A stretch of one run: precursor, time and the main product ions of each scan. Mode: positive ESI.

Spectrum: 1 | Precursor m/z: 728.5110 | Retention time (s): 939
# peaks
687.443 = 1000
688.469 = 198
565.550 = 136
688.429 = 62
565.521 = 47
189.059 = 42
688.530 = 42
645.353 = 40
253.248 = 38
596.399 = 38
END

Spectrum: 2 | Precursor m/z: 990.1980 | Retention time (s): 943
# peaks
990.187 = 1000
980.374 = 23
791.850 = 18
567.879 = 18
815.523 = 18
908.975 = 16
693.478 = 14
945.944 = 13
327.177 = 12
503.089 = 12
END

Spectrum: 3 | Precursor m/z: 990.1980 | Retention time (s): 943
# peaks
990.193 = 1000
494.355 = 14
237.029 = 13
907.356 = 13
559.998 = 13
802.597 = 13
902.625 = 11
569.858 = 11
630.996 = 10
643.998 = 10
END

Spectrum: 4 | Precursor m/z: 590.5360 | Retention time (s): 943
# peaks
590.544 = 1000
515.297 = 775
566.933 = 667
567.035 = 522
561.451 = 486
158.915 = 450
484.289 = 414
250.901 = 324
348.398 = 324
433.157 = 324
END

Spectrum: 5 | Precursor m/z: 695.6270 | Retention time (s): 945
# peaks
667.459 = 1000
695.621 = 696
667.778 = 149
639.743 = 143
644.513 = 136
664.470 = 130
673.106 = 130
611.255 = 123
83.079 = 117
323.191 = 117
END

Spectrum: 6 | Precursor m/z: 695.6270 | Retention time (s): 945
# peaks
695.619 = 1000
205.047 = 667
445.283 = 667
563.000 = 576
571.016 = 546
656.026 = 515
95.085 = 424
571.787 = 410
373.035 = 364
360.036 = 349
END

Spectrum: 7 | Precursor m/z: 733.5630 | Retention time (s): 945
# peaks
548.346 = 1000
536.383 = 297
296.265 = 209
602.957 = 209
693.965 = 198
END

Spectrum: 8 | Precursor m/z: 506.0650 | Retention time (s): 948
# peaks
400.984 = 1000
147.070 = 161
489.069 = 117
148.076 = 102
80.948 = 90
123.941 = 88
326.979 = 82
306.018 = 79
466.520 = 79
359.675 = 73
END

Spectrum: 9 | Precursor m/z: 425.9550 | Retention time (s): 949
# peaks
384.954 = 1000
232.150 = 221
385.956 = 220
384.988 = 141
385.946 = 113
409.230 = 102
385.971 = 99
317.123 = 91
378.244 = 64
203.068 = 50
END

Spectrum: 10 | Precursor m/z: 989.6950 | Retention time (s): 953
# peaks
443.267 = 1000
215.144 = 847
618.297 = 424
752.215 = 356
837.165 = 356
327.970 = 339
886.123 = 339
849.568 = 322
158.119 = 305
972.983 = 305
END

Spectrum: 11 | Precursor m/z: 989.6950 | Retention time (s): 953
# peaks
989.685 = 1000
735.503 = 56
872.938 = 56
901.555 = 56
633.643 = 45
382.268 = 43
385.308 = 41
734.455 = 41
851.867 = 39
END

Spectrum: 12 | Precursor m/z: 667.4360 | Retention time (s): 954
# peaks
667.446 = 1000
283.262 = 54
633.721 = 34
517.673 = 31
472.175 = 30
413.182 = 24
416.352 = 24
64.978 = 23
222.190 = 23
367.204 = 22
END

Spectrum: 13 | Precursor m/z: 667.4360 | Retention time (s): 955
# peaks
616.295 = 1000
413.058 = 909
412.909 = 841
313.205 = 681
625.331 = 681
283.269 = 659
265.970 = 545
622.510 = 545
183.214 = 409
314.128 = 409
END

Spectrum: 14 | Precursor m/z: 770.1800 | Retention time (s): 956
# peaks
764.799 = 1000
421.249 = 807
521.288 = 807
687.942 = 807
743.481 = 710
377.834 = 678
156.953 = 581
684.979 = 581
751.518 = 581
761.008 = 581
END

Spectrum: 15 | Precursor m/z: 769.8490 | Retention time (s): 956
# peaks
769.854 = 1000
644.900 = 105
172.116 = 103
626.982 = 95
510.471 = 76
338.238 = 66
413.115 = 54
407.022 = 49
723.639 = 49
473.331 = 47
END

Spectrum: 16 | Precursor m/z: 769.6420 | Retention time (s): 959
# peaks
680.485 = 1000
215.141 = 925
761.556 = 725
498.861 = 675
618.035 = 650
535.399 = 600
756.141 = 600
759.532 = 575
295.223 = 500
521.378 = 500
END

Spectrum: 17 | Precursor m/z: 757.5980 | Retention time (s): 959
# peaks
247.829 = 1000
107.966 = 527
701.490 = 311
519.250 = 257
629.303 = 257
744.581 = 257
333.213 = 243
742.853 = 243
END

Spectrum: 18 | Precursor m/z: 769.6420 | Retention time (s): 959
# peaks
748.201 = 1000
730.063 = 811
526.785 = 784
672.808 = 703
734.166 = 675
308.102 = 648
695.492 = 648
729.254 = 648
766.508 = 622
406.106 = 567
END

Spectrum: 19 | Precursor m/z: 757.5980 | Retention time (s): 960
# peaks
514.044 = 1000
726.817 = 729
569.352 = 646
140.065 = 604
743.384 = 604
503.396 = 521
573.222 = 500
743.317 = 500
543.531 = 437
619.654 = 437
END

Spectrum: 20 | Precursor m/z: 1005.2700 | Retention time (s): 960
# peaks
1005.257 = 1000
669.824 = 142
750.187 = 79
876.293 = 76
994.774 = 67
541.346 = 45
895.720 = 45
549.420 = 43
764.340 = 43
863.128 = 43
END

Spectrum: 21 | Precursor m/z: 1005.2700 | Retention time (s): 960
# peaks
757.529 = 1000
787.572 = 1000
848.506 = 634
302.710 = 512
901.245 = 512
964.943 = 512
921.661 = 488
887.854 = 439
END

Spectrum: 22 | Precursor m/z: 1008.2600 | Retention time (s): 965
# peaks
1008.246 = 1000
814.123 = 97
1000.345 = 62
980.604 = 59
101.060 = 53
441.280 = 53
923.665 = 53
END

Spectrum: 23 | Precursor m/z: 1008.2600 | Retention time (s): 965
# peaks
968.950 = 1000
448.314 = 515
900.930 = 214
330.207 = 184
END

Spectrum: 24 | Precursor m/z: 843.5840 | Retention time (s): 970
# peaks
843.582 = 1000
735.527 = 343
314.137 = 259
665.446 = 115
817.461 = 112
428.936 = 98
255.206 = 84
544.356 = 84
557.962 = 84
795.497 = 84
END

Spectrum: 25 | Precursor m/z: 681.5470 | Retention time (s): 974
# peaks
309.941 = 1000
280.272 = 650
664.610 = 451
347.214 = 319
664.640 = 283
334.870 = 283
229.160 = 167
337.030 = 167
477.917 = 167
311.287 = 152
END

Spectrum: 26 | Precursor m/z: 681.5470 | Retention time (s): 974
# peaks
664.618 = 1000
479.124 = 582
175.136 = 344
664.646 = 344
354.020 = 331
519.887 = 331
298.266 = 291
299.046 = 278
582.388 = 265
628.608 = 265
END

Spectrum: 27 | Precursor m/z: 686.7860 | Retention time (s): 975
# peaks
434.975 = 1000
571.290 = 814
487.357 = 790
579.206 = 744
555.841 = 674
286.113 = 628
660.375 = 581
203.144 = 558
343.338 = 512
640.197 = 488
END

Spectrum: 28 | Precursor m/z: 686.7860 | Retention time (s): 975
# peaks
350.224 = 1000
658.129 = 723
658.383 = 383
645.096 = 372
670.696 = 351
233.179 = 319
446.947 = 245
403.108 = 234
546.865 = 223
651.488 = 223
END

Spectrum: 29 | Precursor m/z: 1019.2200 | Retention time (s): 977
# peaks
814.536 = 1000
722.590 = 846
640.887 = 808
562.011 = 769
490.038 = 692
728.775 = 692
END

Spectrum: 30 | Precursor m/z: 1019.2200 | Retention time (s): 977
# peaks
370.383 = 1000
867.145 = 729
687.128 = 709
683.326 = 646
849.145 = 417
888.931 = 417
1004.632 = 417
578.896 = 396
491.155 = 375
631.288 = 375
END

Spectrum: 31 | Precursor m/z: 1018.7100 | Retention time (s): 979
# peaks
1018.716 = 1000
997.991 = 116
689.956 = 98
641.352 = 91
686.810 = 91
606.309 = 88
849.609 = 88
956.990 = 84
349.280 = 77
984.600 = 77
END

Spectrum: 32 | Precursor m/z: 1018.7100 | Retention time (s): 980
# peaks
1018.707 = 1000
977.921 = 122
924.005 = 87
733.070 = 81
574.850 = 75
995.145 = 65
593.126 = 62
700.976 = 62
304.913 = 59
953.863 = 56
END

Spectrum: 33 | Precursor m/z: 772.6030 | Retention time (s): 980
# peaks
772.604 = 1000
555.792 = 162
687.478 = 118
757.718 = 87
297.113 = 80
117.028 = 77
717.480 = 68
402.930 = 56
544.195 = 53
295.111 = 51
END

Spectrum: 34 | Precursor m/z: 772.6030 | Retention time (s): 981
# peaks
772.613 = 1000
727.436 = 110
434.903 = 82
255.218 = 71
705.401 = 58
746.823 = 58
727.995 = 52
369.116 = 50
745.502 = 47
END

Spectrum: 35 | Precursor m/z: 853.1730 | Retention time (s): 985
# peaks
853.176 = 1000
368.030 = 144
837.063 = 84
553.378 = 77
704.173 = 74
161.020 = 70
519.948 = 70
738.497 = 67
547.885 = 63
823.945 = 63
END

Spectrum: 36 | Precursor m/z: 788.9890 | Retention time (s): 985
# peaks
414.341 = 1000
227.011 = 667
706.550 = 491
640.214 = 421
706.925 = 351
206.140 = 333
704.666 = 333
END

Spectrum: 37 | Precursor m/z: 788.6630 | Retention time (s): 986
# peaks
738.239 = 1000
390.104 = 951
773.318 = 784
456.126 = 484
638.781 = 434
709.991 = 400
261.027 = 367
601.284 = 350
754.552 = 317
660.256 = 300
END

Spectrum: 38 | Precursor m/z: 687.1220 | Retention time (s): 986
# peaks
501.503 = 1000
669.772 = 1000
215.141 = 868
191.149 = 737
647.336 = 632
357.064 = 526
503.307 = 526
659.394 = 526
355.893 = 474
493.077 = 474
END

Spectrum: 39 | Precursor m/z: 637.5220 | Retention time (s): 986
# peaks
305.109 = 1000
307.000 = 700
337.343 = 700
467.098 = 700
595.543 = 600
END

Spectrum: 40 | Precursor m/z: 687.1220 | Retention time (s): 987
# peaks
687.129 = 1000
228.142 = 92
475.345 = 50
476.895 = 48
291.157 = 46
423.123 = 37
605.351 = 35
271.938 = 33
471.274 = 33
END

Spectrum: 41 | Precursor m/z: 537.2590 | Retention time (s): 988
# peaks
295.020 = 1000
496.284 = 707
282.283 = 387
370.967 = 360
339.092 = 333
226.953 = 320
300.978 = 320
537.256 = 293
232.893 = 267
331.296 = 240
END

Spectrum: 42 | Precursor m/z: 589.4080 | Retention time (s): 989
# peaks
243.942 = 1000
319.218 = 898
549.420 = 571
328.833 = 469
214.991 = 429
216.927 = 429
226.950 = 408
329.238 = 408
246.161 = 388
181.950 = 367
END

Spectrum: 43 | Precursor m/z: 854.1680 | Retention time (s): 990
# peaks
854.177 = 1000
226.964 = 243
498.920 = 213
325.086 = 141
654.966 = 141
158.965 = 79
308.949 = 72
649.799 = 72
798.147 = 72
604.979 = 69
END

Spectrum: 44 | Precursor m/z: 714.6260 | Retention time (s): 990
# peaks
510.235 = 1000
465.939 = 909
692.074 = 879
688.962 = 819
381.886 = 728
291.117 = 637
341.050 = 606
289.176 = 576
338.057 = 576
395.103 = 546
END

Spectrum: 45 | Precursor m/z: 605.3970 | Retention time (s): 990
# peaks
216.928 = 1000
259.144 = 768
358.061 = 589
233.925 = 500
517.808 = 482
560.246 = 446
271.006 = 322
END

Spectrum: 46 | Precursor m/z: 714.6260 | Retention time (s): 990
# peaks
427.901 = 1000
501.186 = 965
374.929 = 821
633.957 = 821
702.607 = 821
633.973 = 786
274.876 = 750
216.926 = 714
426.867 = 714
442.921 = 679
END

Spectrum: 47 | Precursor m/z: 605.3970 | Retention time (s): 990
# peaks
469.375 = 1000
145.030 = 909
175.041 = 878
107.969 = 758
437.215 = 727
249.069 = 636
266.981 = 606
199.130 = 576
END

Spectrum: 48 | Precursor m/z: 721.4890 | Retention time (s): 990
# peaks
721.483 = 1000
302.084 = 68
574.003 = 58
315.294 = 47
707.939 = 40
210.149 = 34
480.952 = 34
END

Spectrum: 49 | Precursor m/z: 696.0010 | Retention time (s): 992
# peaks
218.923 = 1000
663.402 = 772
454.038 = 456
650.432 = 456
346.967 = 386
482.824 = 386
660.425 = 386
415.268 = 351
330.242 = 316
566.946 = 316
END

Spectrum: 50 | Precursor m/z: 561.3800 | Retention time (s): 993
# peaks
288.923 = 1000
220.933 = 151
289.922 = 114
232.905 = 86
420.315 = 80
273.068 = 65
226.947 = 64
306.892 = 64
356.911 = 63
254.084 = 58
END

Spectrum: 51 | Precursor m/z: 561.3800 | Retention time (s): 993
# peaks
288.922 = 1000
220.934 = 284
288.933 = 245
289.923 = 232
220.944 = 154
221.944 = 134
222.939 = 119
158.972 = 108
448.861 = 103
226.952 = 101
END

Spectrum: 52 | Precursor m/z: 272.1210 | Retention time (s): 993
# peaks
230.141 = 1000
231.124 = 125
148.086 = 103
172.933 = 78
107.062 = 75
231.146 = 61
190.100 = 59
173.093 = 55
214.100 = 55
119.980 = 50
END

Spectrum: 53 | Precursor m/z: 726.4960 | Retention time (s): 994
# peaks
164.006 = 1000
683.475 = 408
684.470 = 380
586.482 = 286
685.411 = 222
449.387 = 156
603.678 = 153
585.510 = 145
584.591 = 143
585.480 = 118
END

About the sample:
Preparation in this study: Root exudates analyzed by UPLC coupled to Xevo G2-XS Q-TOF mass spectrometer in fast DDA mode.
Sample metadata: run type: pooled QC
Study: CoverCrop RootExudates LCMS/MS DDA
Keywords: cover crops
